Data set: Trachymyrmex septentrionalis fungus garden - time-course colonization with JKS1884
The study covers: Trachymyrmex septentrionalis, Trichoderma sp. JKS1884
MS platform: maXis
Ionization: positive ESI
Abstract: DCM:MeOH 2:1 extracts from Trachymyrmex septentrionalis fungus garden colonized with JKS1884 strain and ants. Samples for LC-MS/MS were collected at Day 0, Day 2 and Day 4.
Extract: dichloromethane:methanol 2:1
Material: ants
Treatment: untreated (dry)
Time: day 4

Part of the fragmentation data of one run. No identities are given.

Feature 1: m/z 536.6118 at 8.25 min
# Ion m/z	Height
284.3312	4
285.3372	1
534.5936	2
536.6114	100

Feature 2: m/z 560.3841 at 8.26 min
# Ion m/z	Height
111.0901	5
147.1220	9
171.1231	6
197.0369	5
219.1761	8
228.1318	6
253.1000	5
257.2120	5
260.1753	5
291.0821	15
294.2984	5
323.2474	5
347.1371	34
348.1415	12
403.2051	100
404.2075	28
405.2059	5
459.2686	37
460.2694	9
481.1053	5
515.3352	7
516.3320	13

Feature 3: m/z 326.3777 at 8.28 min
# Ion m/z	Height
102.0962	3
107.0906	3
110.0894	2
125.0278	4
137.0962	2
166.0976	2
184.0732	4
210.1190	3
280.3025	3
284.3324	14
285.2846	2
311.2979	2
324.3269	13
326.3773	100

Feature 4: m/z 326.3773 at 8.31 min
# Ion m/z	Height
97.0719	2
101.0295	2
107.0931	2
108.0887	3
123.1180	2
125.0069	2
133.1040	2
144.1217	2
184.0812	3
206.1808	4
222.2242	2
247.2508	2
252.0957	2
284.3015	4
284.3443	3
324.3193	3
326.3763	100

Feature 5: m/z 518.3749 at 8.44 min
# Ion m/z	Height
249.0689	9
305.1295	39
306.1324	4
361.1924	100
362.1962	23
417.2541	33
418.2584	10
473.3156	11

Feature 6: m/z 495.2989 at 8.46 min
# Ion m/z	Height
129.0629	4
137.1358	4
147.0714	4
161.1040	3
177.0629	3
184.0704	5
186.2202	3
207.1355	4
242.2827	13
268.3022	5
270.3263	5
300.3233	5
312.2686	3
326.3760	4
350.3583	4
371.2926	3
424.4647	3
461.2314	3
480.5581	4
492.5042	3
492.5536	6
495.2980	100

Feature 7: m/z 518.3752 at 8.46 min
# Ion m/z	Height
249.0654	5
270.3152	5
305.1321	33
306.1366	3
361.1916	100
362.1935	22
363.1967	4
417.2543	33
418.2621	8
473.3220	8
474.3226	7

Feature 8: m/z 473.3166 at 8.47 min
# Ion m/z	Height
121.1050	3
135.1246	4
165.1301	4
192.0621	4
205.1507	3
207.1088	3
249.0669	23
305.1314	45
306.1342	10
327.3315	3
361.1944	100
362.1913	20
363.2026	4
417.2103	3
417.2569	14
418.2441	5

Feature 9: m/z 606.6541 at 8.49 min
# Ion m/z	Height
97.0706	1
107.0862	3
123.1199	1
145.1072	1
162.0778	2
267.2688	3
284.3341	2
293.2165	2
296.3336	2
300.2732	1
303.2849	1
313.2630	3
323.3327	5
324.3343	2
340.3947	3
352.2341	1
352.3932	2
364.2560	1
417.2628	1
579.7375	1
604.6400	3
606.6530	100

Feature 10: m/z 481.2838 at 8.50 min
# Ion m/z	Height
178.0736	2
184.0824	2
228.1109	2
254.0523	2
256.2993	8
284.3333	6
300.3257	2
306.0242	2
316.2164	2
325.8793	2
335.3205	2
339.2822	2
340.3985	2
372.8199	2
456.3035	2
479.4868	2
481.2823	100

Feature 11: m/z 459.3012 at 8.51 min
# Ion m/z	Height
118.0932	3
124.0889	3
159.0748	4
235.0527	100
236.0572	10
291.1134	67
292.1155	18
346.1759	3
347.1771	75
348.1807	13
417.3225	3
457.3728	4

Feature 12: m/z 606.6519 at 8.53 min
# Ion m/z	Height
97.1073	2
150.1393	2
160.1247	1
173.0802	2
205.1939	2
217.1983	2
233.1137	1
251.2009	2
267.2704	8
277.1443	1
296.3407	2
298.3053	2
323.3307	7
340.3863	3
340.4126	3
341.3963	2
352.3879	3
356.3948	3
590.6555	2
604.4944	2
604.6454	3
606.6537	100

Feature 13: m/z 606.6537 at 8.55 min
# Ion m/z	Height
95.0946	4
123.1191	1
124.1207	2
127.0775	1
141.0929	1
265.1074	1
267.2700	3
282.2827	2
296.3243	2
298.3073	1
312.3624	2
323.2451	2
323.3241	4
324.3246	2
340.3927	2
352.4110	1
354.3648	1
547.4290	1
588.6649	2
590.6621	2
604.6596	2
606.6511	100

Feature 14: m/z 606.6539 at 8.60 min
# Ion m/z	Height
95.0943	2
111.0852	2
137.1104	1
157.1099	1
207.1127	1
241.1160	1
267.2686	6
284.3279	3
296.3291	2
323.2691	1
323.3382	4
324.3316	2
338.3878	1
352.3914	2
363.1699	2
565.3372	2
566.3504	1
590.6528	2
603.4073	2
604.6360	4
604.6779	3
606.6558	100

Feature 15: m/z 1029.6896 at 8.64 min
# Ion m/z	Height
335.2228	40
405.2652	33
515.3026	20
546.3432	20
572.3591	20
573.3692	23
601.3664	21
629.3647	37
645.3807	21
653.3985	20
669.3950	26
671.4062	21
683.4147	31
699.4606	24
701.4510	26
713.4620	25
741.4594	21
781.4785	23
853.5061	33
941.5959	67
942.6020	53
1029.6904	100

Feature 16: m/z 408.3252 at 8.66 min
# Ion m/z	Height
107.0916	2
118.0695	4
131.0640	2
132.0888	2
144.0845	2
149.1316	2
158.0957	3
160.1109	2
170.0953	3
172.1096	3
188.1094	19
213.1599	2
268.2093	2
326.2833	2
350.2817	9
351.2878	2
365.3198	2
365.3515	3
366.3138	8
390.3077	4
406.4447	2
408.3238	100

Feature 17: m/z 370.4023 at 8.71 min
# Ion m/z	Height
95.0897	7
109.1033	6
198.1273	3
211.2118	5
230.1412	3
256.2570	5
280.3110	4
282.3154	11
299.1571	4
300.2912	4
312.3258	18
324.3269	5
324.3604	7
326.3370	23
327.3444	8
334.3354	4
352.3523	13
352.3912	50
353.3969	10
354.3725	3
368.4169	6
370.4028	100

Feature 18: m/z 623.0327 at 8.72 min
# Ion m/z	Height
287.9461	5
289.9432	7
290.9266	4
291.9403	5
331.9527	14
351.9609	11
353.9540	4
373.9670	4
391.9719	4
393.9699	24
395.9656	5
413.9756	16
415.9712	15
455.9872	21
457.9845	7
475.9943	23
477.9901	36
478.9873	6
540.0065	100
541.0099	9
558.0171	37
623.0331	96

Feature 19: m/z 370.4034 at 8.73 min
# Ion m/z	Height
109.1077	3
122.0751	3
135.0774	3
165.9801	3
200.2018	3
201.1591	3
282.3159	8
285.3355	3
312.3281	9
313.3356	4
326.3401	82
327.3464	20
334.3475	5
338.3959	3
352.3602	6
352.3947	22
353.3979	5
368.3441	4
368.3946	4
368.4268	8
370.4026	100

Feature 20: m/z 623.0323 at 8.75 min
# Ion m/z	Height
269.9362	4
289.9408	5
291.9395	5
329.9571	4
331.9532	11
351.9596	7
352.9433	4
353.9561	5
393.9698	23
395.9648	5
413.9757	11
415.9725	15
455.9853	19
457.9849	6
475.9932	20
477.9888	37
478.9883	5
540.0060	92
541.0119	13
558.0155	29
559.0167	4
623.0315	100

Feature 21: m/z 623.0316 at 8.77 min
# Ion m/z	Height
287.9473	4
289.9445	7
290.9308	4
331.9533	11
333.9490	5
351.9605	8
353.9540	7
373.9648	4
393.9702	25
413.9756	13
415.9716	13
455.9856	22
457.9799	6
475.9958	24
477.9886	38
478.9922	5
540.0052	100
541.0123	10
558.0175	33
559.0219	4
623.0318	97

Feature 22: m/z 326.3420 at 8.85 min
# Ion m/z	Height
109.0695	7
177.1231	7
186.1820	6
200.1966	7
256.2668	5
279.0779	6
284.3236	17
309.1534	6
310.2997	6
324.1478	6
324.3267	17
326.3386	100

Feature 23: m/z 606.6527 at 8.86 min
# Ion m/z	Height
132.1086	1
240.1553	1
267.2707	3
274.2605	1
284.3323	3
296.3248	3
323.3267	2
326.3689	2
340.3963	2
352.4012	3
429.2332	2
429.2873	1
485.2603	1
485.3159	3
588.6556	1
589.6561	1
590.6414	2
591.6026	1
603.4476	2
604.6426	3
604.6927	1
606.6542	100

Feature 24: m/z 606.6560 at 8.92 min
# Ion m/z	Height
95.0984	2
109.1089	4
168.1112	2
172.1274	2
177.1182	2
180.0898	2
267.2700	5
282.2823	3
282.3215	2
296.3354	3
297.3417	2
298.3322	3
300.3051	3
323.3298	3
326.3751	3
352.3959	3
356.3857	2
557.4786	2
558.5087	2
590.6454	2
604.6485	3
606.6539	100

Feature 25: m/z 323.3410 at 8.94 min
# Ion m/z	Height
95.0911	6
151.0747	5
201.0855	6
207.1731	5
215.9095	4
262.0850	4
321.1656	7
321.1962	5
323.3420	100

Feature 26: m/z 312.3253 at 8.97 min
# Ion m/z	Height
95.0924	1
97.1072	1
98.1015	1
111.1176	1
112.1154	1
238.2558	1
252.2713	1
280.3018	1
294.3134	13
295.3192	2
296.3177	1
312.3252	100

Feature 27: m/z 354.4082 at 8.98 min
# Ion m/z	Height
294.3205	1
312.3252	13
313.3292	3
352.3558	3
354.4081	100

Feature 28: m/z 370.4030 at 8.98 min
# Ion m/z	Height
107.0915	3
123.1206	3
163.1403	3
179.1060	4
184.0810	4
230.2476	3
244.2265	3
267.2625	6
281.3024	3
282.3162	33
283.3260	6
284.2994	4
308.3258	3
312.3252	10
312.3553	7
313.3712	7
326.3413	5
330.0744	3
352.3968	27
368.3485	7
368.3863	35
370.4019	100

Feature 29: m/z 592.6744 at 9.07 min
# Ion m/z	Height
131.0726	1
135.0786	1
197.0810	1
197.1862	1
272.2969	1
284.3330	2
300.3177	1
309.3191	1
310.3171	2
322.3517	1
324.3237	1
326.3402	1
326.3893	1
327.3400	1
327.3826	1
328.3311	1
338.3759	1
340.3914	2
426.4193	1
576.6372	1
590.6597	4
592.6729	100

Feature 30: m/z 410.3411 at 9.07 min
# Ion m/z	Height
100.1168	5
118.0684	3
145.1101	2
160.1175	3
170.0975	3
188.1094	10
189.1106	4
190.1229	2
196.1120	2
242.1551	2
296.3226	2
328.2968	3
352.2975	6
352.3944	8
353.3946	5
368.3333	4
369.3298	2
392.3325	4
394.4405	60
395.4421	11
408.4586	2
410.3396	100
